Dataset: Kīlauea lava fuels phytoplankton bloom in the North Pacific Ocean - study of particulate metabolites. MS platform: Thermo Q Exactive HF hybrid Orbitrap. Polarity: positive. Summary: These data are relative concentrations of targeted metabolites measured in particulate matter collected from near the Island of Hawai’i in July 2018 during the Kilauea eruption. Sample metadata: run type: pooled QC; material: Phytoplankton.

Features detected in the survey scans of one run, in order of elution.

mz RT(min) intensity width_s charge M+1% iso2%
452.752 0.71 2.7e6 2 - - -
244.855 0.71 2.7e6 4 - - -
310.846 0.71 2.6e6 3 - - -
510.710 0.71 2.4e6 2 - - -
210.888 0.71 2.3e6 3 - - -
148.935 0.71 2.3e6 3 - - -
242.858 0.71 2.3e6 4 - - -
428.760 0.71 2.2e6 3 - - -
566.672 0.71 2.1e6 2 - - -
568.668 0.71 2.0e6 2 - - -
444.720 0.71 2.0e6 3 - - -
222.868 0.71 1.8e6 3 - - -
386.761 0.71 1.8e6 3 - - -
486.719 0.71 1.7e6 3 - - -
506.716 0.71 1.7e6 2 - - -
380.830 0.71 1.6e6 2 - - -
438.789 0.71 1.6e6 2 - - -
322.871 0.71 1.6e6 2 - - -
336.834 0.71 1.6e6 2 - - -
430.757 0.71 1.5e6 3 - - -
516.745 0.71 1.4e6 2 - - -
488.716 0.71 1.4e6 3 - - -
626.627 0.71 1.4e6 2 - - -
224.865 0.71 1.4e6 3 - - -
546.674 0.71 1.2e6 2 - - -
282.824 0.71 1.1e6 3 - - -
328.820 0.71 1.1e6 3 - - -
426.763 0.71 1.1e6 3 - - -
280.827 0.71 1.1e6 3 - - -
340.782 0.71 1.1e6 2 - - -
246.852 0.71 1.1e6 4 - - -
186.897 0.71 1.0e6 4 - - -
326.822 0.71 9.2e5 3 - - -
328.803 0.71 9.0e5 3 - - -
268.864 0.71 8.6e5 3 - - -
602.636 0.71 7.9e5 3 - - -
444.737 0.71 7.4e5 2 - - -
338.785 0.71 7.4e5 2 - - -
662.591 0.71 7.3e5 3 - - -
548.670 0.71 6.8e5 2 - - -
466.725 0.71 6.8e5 2 - - -
140.068 0.72 5.2e7 2 - - -
104.107 0.72 4.4e7 2 1 6 -
156.042 0.72 2.1e7 2 - - -
236.072 0.72 5.2e6 4 1 10 -
226.952 0.72 4.8e6 2 - - -
158.964 0.72 3.9e6 2 - - -
154.084 0.72 3.9e6 2 - - -
400.828 0.72 3.1e6 2 - - -
262.916 0.72 3.0e6 2 - - -
342.869 0.72 2.9e6 2 - - -
402.824 0.72 2.8e6 2 - - -
460.783 0.72 2.6e6 2 - - -
184.095 0.72 2.5e6 2 - - -
518.742 0.72 2.2e6 2 - - -
137.063 0.72 2.1e6 2 - - -
320.874 0.72 1.9e6 2 - - -
368.804 0.72 1.8e6 2 - - -
204.957 0.72 1.8e6 4 - - -
344.866 0.72 1.7e6 2 - - -
378.833 0.72 1.6e6 2 - - -
232.897 0.72 1.5e6 2 - - -
278.893 0.72 1.3e6 2 - - -
496.747 0.72 1.2e6 2 - - -
436.792 0.72 1.1e6 2 - - -
554.706 0.72 1.1e6 2 - - -
194.928 0.72 1.0e6 3 - - -
377.146 0.72 8.1e5 3 - - -
614.662 0.72 7.8e5 2 - - -
277.089 0.72 6.9e5 2 - - -
135.048 0.72 7.5e7 3 1 5 5
98.058 0.72 1.2e7 2 - - -
121.068 0.72 3.0e6 2 - - -
269.125 0.72 1.9e6 2 - - -
290.867 0.72 8.3e5 4 - - -
151.144 0.73 3.8e7 2 - - -
132.102 0.73 2.5e7 4 1 7 -
179.074 0.73 1.5e7 3 1 7 5
128.019 0.73 1.2e7 18 1 13 -
141.051 0.73 6.0e6 12 1 13 -
162.113 0.73 5.9e6 4 1 8 -
125.986 0.73 5.3e6 197 - - -
165.058 0.73 2.8e6 4 - - -
143.997 0.73 2.7e6 188 - - -
176.128 0.73 2.4e6 9 - - -
193.155 0.73 1.8e6 2 - - -
116.071 0.73 1.7e6 3 - - -
152.039 0.73 1.3e6 12 - - -
236.149 0.73 1.1e6 3 - - -
112.051 0.73 1.0e6 2 - - -
193.053 0.73 1.0e6 3 - - -
117.055 0.73 9.8e5 3 - - -
123.115 0.73 9.7e5 3 - - -
148.061 0.73 8.6e5 3 - - -
118.087 0.74 7.1e7 3 1 5 -
143.082 0.74 1.7e7 3 1 7 -
126.137 0.74 2.9e6 3 - - -
254.987 0.74 1.1e6 10 1 28 67
244.958 0.74 1.1e6 9 1 27 88
211.080 0.74 9.6e5 3 - - -
160.097 0.74 9.5e5 4 - - -
190.107 0.74 8.2e5 3 - - -
145.061 0.74 7.2e5 3 - - -
245.113 0.75 2.6e6 3 1 10 -
179.005 0.75 2.1e6 3 - - -
134.081 0.75 1.2e6 3 - - -
147.047 0.75 1.1e6 3 - - -
340.793 0.75 9.5e5 10 - - -
278.901 0.75 8.7e5 10 1 29 -
347.145 0.75 8.4e5 2 - - -
398.752 0.75 7.6e5 7 - - -
146.118 0.76 2.9e7 3 1 7 -
94.046 0.76 7.1e6 10 - - -
164.067 0.76 3.9e6 11 1 11 15
95.044 0.76 1.5e6 11 - - -
209.084 0.76 7.3e5 4 - - -
175.108 0.76 7.3e5 3 - - -
123.041 0.77 2.4e7 12 1 4 15
144.102 0.77 1.5e7 4 1 8 -
100.025 0.77 4.0e6 22 1 15 19
353.056 0.77 2.1e6 3 - - -
375.038 0.77 1.8e6 3 - - -
90.526 0.77 1.5e6 254 - - -
268.079 0.77 1.2e6 3 - - -
94.546 0.77 1.1e6 9 - - -
143.049 0.77 9.2e5 12 - - -
118.035 0.77 9.0e5 21 - - -
118.123 0.77 8.6e5 3 - - -
155.082 0.78 8.7e6 4 1 8 -
152.071 0.78 2.4e6 5 - - -
160.037 0.78 1.4e6 4 - - -
289.139 0.78 1.1e6 4 - - -
138.055 0.79 7.1e7 4 1 8 -
158.118 0.79 1.5e6 4 - - -
94.066 0.79 9.4e5 7 - - -
141.066 0.80 2.2e6 4 - - -
282.835 0.80 1.1e6 10 - - -
224.876 0.80 1.0e6 10 - - -
102.092 0.80 7.3e5 26 - - -
164.921 0.81 9.5e6 11 - - -
201.123 0.81 3.2e6 3 - - -
222.879 0.81 2.6e6 10 - - -
157.097 0.81 2.4e6 5 - - -
329.135 0.81 2.1e6 3 1 14 -
280.838 0.81 1.6e6 10 - - -
180.073 0.81 1.4e6 19 2 22 -
161.063 0.81 1.0e6 4 - - -
338.796 0.81 9.3e5 8 - - -
268.872 0.81 8.4e5 10 - - -
151.062 0.82 2.6e6 5 - - -
206.139 0.82 1.4e6 6 - - -
169.072 0.82 1.3e6 5 - - -
228.924 0.82 9.1e5 11 - - -
212.074 0.82 7.7e5 46 - - -
130.098 0.82 7.6e5 3 - - -
251.940 0.83 9.8e5 10 - - -
170.118 0.84 2.8e6 3 1 11 -
212.139 0.85 4.7e6 3 1 10 -
168.096 0.85 2.0e6 3 - - -
142.939 0.86 2.5e6 20 - - -
150.077 0.86 1.8e6 2 - - -
246.097 0.87 3.5e6 3 1 12 -
268.079 0.87 9.6e5 3 - - -
153.074 0.87 1.7e7 2 1 5 -
193.089 0.87 1.5e7 2 1 9 -
171.084 0.87 1.5e7 2 1 7 -
204.123 0.87 6.0e6 2 - - -
160.133 0.87 5.5e6 3 1 8 -
131.070 0.87 3.7e6 2 - - -
112.051 0.87 1.6e6 3 - - -
303.155 0.87 1.5e6 2 - - -
154.077 0.87 1.3e6 2 - - -
190.144 0.87 8.7e5 2 - - -
307.083 0.87 8.6e5 2 - - -
166.086 0.88 7.4e6 2 - - -
124.040 0.88 4.5e6 2 1 7 -
133.099 0.88 4.2e6 2 - - -
158.118 0.88 2.1e6 2 - - -
189.076 0.88 1.5e6 2 - - -
172.133 0.88 7.3e5 3 - - -
329.135 0.89 9.0e6 2 1 15 -
271.129 0.89 2.7e6 2 - - -
139.050 0.89 2.5e6 2 - - -
245.099 0.89 1.2e6 2 - - -
130.050 0.89 9.7e5 2 - - -
194.129 0.89 9.1e5 2 - - -
136.062 0.90 2.0e7 2 - - -
189.005 0.90 2.0e6 3 - - -
167.023 0.90 1.9e6 2 1 6 -
204.066 0.90 1.2e6 3 - - -
227.082 0.90 1.1e6 3 - - -
288.192 0.90 1.1e6 3 - - -
202.033 0.90 1.0e6 3 - - -
186.055 0.90 9.6e5 3 1 22 -
232.061 0.90 8.7e5 3 - - -
221.084 0.90 7.8e5 2 - - -
209.045 0.90 7.2e5 3 - - -
152.057 0.91 6.3e7 3 1 5 -
173.079 0.91 1.4e7 3 1 6 -
174.039 0.91 9.1e6 3 1 5 -
153.054 0.91 1.1e6 3 - - -
196.021 0.91 9.2e5 2 - - -
190.013 0.91 7.5e5 2 - - -
169.036 0.92 2.2e6 2 - - -
151.097 0.92 2.0e6 2 - - -
285.145 0.93 1.2e7 3 1 14 -
123.055 0.94 2.7e6 2 - - -
202.997 0.96 8.6e5 32 - - -
180.102 0.97 8.9e6 3 1 11 -
182.081 0.98 5.4e6 2 1 10 -
180.052 0.98 1.7e6 3 - - -
136.076 0.98 1.6e6 2 - - -
165.055 0.98 1.1e6 2 - - -
357.166 0.99 5.8e6 3 1 18 2
218.139 1.00 1.0e6 3 - - -
120.024 1.00 7.1e5 6 - - -
121.040 1.02 3.3e6 2 - - -
260.113 1.02 2.3e6 2 - - -
186.113 1.02 2.1e6 2 1 10 -
139.050 1.02 2.0e6 2 - - -
273.089 1.03 5.8e6 3 1 11 -
100.113 1.03 7.6e5 3 - - -
268.104 1.04 1.4e7 3 1 10 1
136.062 1.04 2.5e6 3 1 6 -
217.105 1.06 1.3e7 3 1 8 -
195.123 1.06 2.6e6 3 1 9 -
301.140 1.06 8.5e5 3 - - -
120.024 1.06 7.8e5 4 - - -
137.046 1.07 1.1e7 3 1 6 -
168.052 1.07 2.7e6 3 - - -
157.084 1.07 6.3e6 3 1 6 -
199.181 1.07 7.5e5 3 - - -
257.186 1.08 1.1e6 3 1 13 -
164.057 1.10 2.4e6 2 - - -
284.099 1.10 7.3e5 3 - - -
174.137 1.12 2.4e6 3 1 10 -
128.131 1.12 1.5e6 3 1 7 -
166.086 1.13 6.7e6 3 1 9 -
120.081 1.13 5.3e6 3 1 8 -
285.145 1.16 6.8e6 4 1 15 1
252.109 1.17 1.1e6 4 1 10 -
120.024 1.17 9.4e5 7 - - -
157.084 1.21 4.3e6 3 1 6 -
135.102 1.21 1.7e6 3 1 6 -
137.046 1.23 8.1e5 3 - - -
194.118 1.28 2.1e6 5 1 11 -
261.131 1.31 3.1e6 3 1 11 -
239.149 1.31 2.6e6 3 1 10 -
256.176 1.31 8.8e5 3 1 11 -
284.207 1.31 6.9e5 3 - - -
100.076 1.32 1.7e6 13 1 5 -
120.024 1.33 1.0e6 17 - - -
152.057 1.34 8.6e5 4 - - -
239.175 1.42 1.7e6 3 1 14 -
120.024 1.61 1.0e6 11 - - -
114.092 1.62 2.0e6 5 1 6 -
300.202 1.63 2.6e6 4 1 13 2
283.175 1.63 1.5e6 3 1 12 -
305.157 1.63 1.3e6 4 1 13 -
194.067 1.63 8.6e5 3 1 9 -
120.024 1.74 1.1e6 5 - - -
120.024 1.80 1.1e6 17 - - -
130.159 1.81 1.1e6 4 1 8 -
191.089 1.94 1.0e6 4 1 8 -
208.116 1.94 9.6e5 4 1 8 -
188.071 1.95 1.8e6 4 1 12 -
205.097 1.95 1.8e6 4 1 12 -
214.090 2.05 4.5e7 166 1 11 4
95.050 2.05 3.5e6 161 - - -
118.065 2.05 3.3e6 100 1 10 -
158.027 2.05 2.3e6 162 1 7 5
141.001 2.06 1.6e6 164 - - -
149.023 2.06 1.3e6 10 1 7 -
344.228 2.10 3.0e6 4 1 17 2
120.024 2.13 1.1e6 8 - - -
158.961 2.15 1.6e6 209 - - -
171.993 2.18 8.8e5 428 - - -
131.974 2.20 8.6e5 189 - - -
113.964 2.23 2.6e6 232 - - -
148.106 2.37 6.5e7 3 1 1 1
165.133 2.37 1.1e7 3 1 10 -
149.109 2.37 6.9e6 3 1 5 -
147.100 2.38 4.9e6 3 - - -
164.126 2.38 8.2e5 3 - - -
178.134 2.61 3.6e6 6 1 10 -
388.254 2.79 1.9e6 5 1 17 3
120.024 2.88 1.2e6 112 - - -
163.133 2.99 1.1e6 5 1 9 -
196.091 3.08 9.1e5 4 - - -
150.085 3.08 8.2e5 5 1 18 -
118.065 3.63 2.9e6 111 - - -
432.281 3.63 1.7e6 4 1 20 4
158.003 3.69 9.7e5 454 - - -
217.107 3.75 8.2e5 4 1 11 -
170.118 3.93 1.3e6 4 1 10 -
188.128 3.93 8.8e5 4 1 10 -
476.307 4.14 1.5e6 4 1 20 5
383.153 4.25 3.6e6 3 1 15 3
144.982 4.32 6.3e7 5 1 4 46
121.966 4.32 2.3e6 4 1 2 42
103.956 4.32 1.7e6 4 1 2 46
567.374 4.44 1.3e6 3 1 32 7
520.333 4.50 1.0e6 3 1 22 6
199.988 4.79 1.3e6 590 - - -
118.065 4.84 3.1e6 98 - - -
182.109 4.95 9.2e5 4 1 11 -
181.102 4.96 7.1e6 4 1 6 1
134.090 4.96 1.8e6 4 1 10 6
135.097 4.96 1.2e6 4 1 14 -
171.568 4.96 9.1e5 4 2 21 -
151.055 4.97 9.9e5 4 2 17 -
133.084 4.97 9.7e5 4 - - -
180.096 4.97 9.5e5 3 - - -
95.050 5.28 7.0e5 5 - - -
143.040 5.38 2.5e6 446 - - -
110.522 6.29 7.4e5 37 - - -
95.050 6.48 8.9e5 5 - - -
208.575 6.48 7.3e5 18 2 18 -
118.065 6.49 6.3e6 26 1 9 -
188.062 6.49 2.8e6 20 2 18 -
100.076 6.49 7.2e5 115 1 6 -
97.992 6.59 4.1e6 626 - - -
200.147 6.62 1.5e6 61 - - -
110.522 6.82 7.3e5 33 - - -
154.990 6.96 1.2e7 235 1 4 5
110.522 6.96 1.3e6 4 - - -
98.513 6.96 1.3e6 24 - - -
152.995 6.96 7.7e5 235 1 5 -
182.985 6.97 2.7e6 65 1 5 -
110.522 7.04 9.7e5 7 - - -
167.013 7.07 9.6e6 590 1 6 -
171.035 7.07 7.1e5 364 - - -
110.522 7.33 7.1e5 11 - - -
199.030 7.41 7.2e5 368 - - -
110.522 7.48 1.0e6 9 - - -
94.046 7.60 2.6e6 678 - - -
246.243 7.63 2.4e6 22 - - -
164.067 7.63 1.9e6 358 1 4 15
110.522 7.73 1.0e6 11 - - -
196.048 7.76 6.8e5 5 2 22 -
110.522 7.86 7.4e5 4 - - -
255.159 7.92 1.3e6 4 1 14 -
226.180 7.96 3.2e6 3 1 14 -
244.191 7.96 2.7e6 3 1 14 -
110.522 8.10 8.8e5 15 - - -
156.984 8.16 7.6e5 658 - - -
110.522 8.26 8.2e5 6 - - -
182.136 8.32 1.2e6 35 - - -
110.522 8.34 8.5e5 2 - - -
110.522 8.38 8.1e5 5 - - -
110.522 8.45 7.7e5 3 - - -
228.196 8.46 6.7e5 8 1 13 -
110.522 8.53 8.8e5 5 - - -
145.035 8.56 2.2e6 527 - - -
110.522 8.58 9.9e5 6 - - -
311.185 8.62 2.0e6 3 1 18 -
110.522 8.68 9.1e5 3 - - -
110.522 8.75 8.3e5 4 - - -
110.522 8.80 8.8e5 2 - - -
274.274 8.88 1.0e6 5 1 17 -
102.536 8.95 2.2e6 522 - - -
110.522 8.95 1.2e6 11 - - -
314.185 8.98 1.6e6 3 - - -
135.097 8.98 7.7e5 3 1 16 -
192.096 8.98 7.4e5 3 - - -
315.190 8.98 7.0e5 3 1 21 -
208.039 9.05 3.4e6 511 - - -
274.274 9.06 6.3e7 4 1 18 1
111.039 9.06 5.3e6 395 - - -
230.248 9.09 2.4e6 4 1 16 1
393.286 9.13 7.7e5 3 1 25 -
123.041 9.20 1.3e6 26 - - -
139.018 9.22 1.1e7 488 - - -
290.269 9.24 1.1e6 4 1 17 -
272.259 9.36 9.6e5 4 1 16 -
102.034 9.54 2.5e7 538 - - -
110.522 9.54 1.4e6 38 - - -
415.212 9.59 1.5e6 3 1 29 5
432.238 9.59 9.7e5 4 1 28 4
123.041 9.63 1.2e6 45 - - -
110.522 9.75 1.0e6 17 - - -
149.023 10.08 1.0e6 4 1 8 -
269.211 10.12 6.9e5 3 1 19 -
302.305 10.15 1.7e6 4 1 21 2
277.180 10.25 1.2e6 3 1 19 -
110.522 10.25 9.8e5 4 - - -
110.522 10.33 1.4e6 2 - - -
100.076 10.36 8.2e5 70 - - -
118.065 10.37 5.9e6 33 1 8 -
208.575 10.37 7.3e5 20 2 24 -
110.522 10.42 7.5e5 24 - - -
173.030 10.52 1.3e6 484 - - -
123.041 10.54 1.1e6 46 - - -
110.522 10.83 7.1e5 4 - - -
110.522 10.94 7.3e5 17 - - -
149.023 10.96 1.5e6 4 1 9 -
313.143 10.97 2.5e6 3 1 20 3
123.049 11.01 1.7e6 464 - - -
122.547 11.01 1.5e7 474 - - -
123.041 11.05 1.0e6 150 - - -
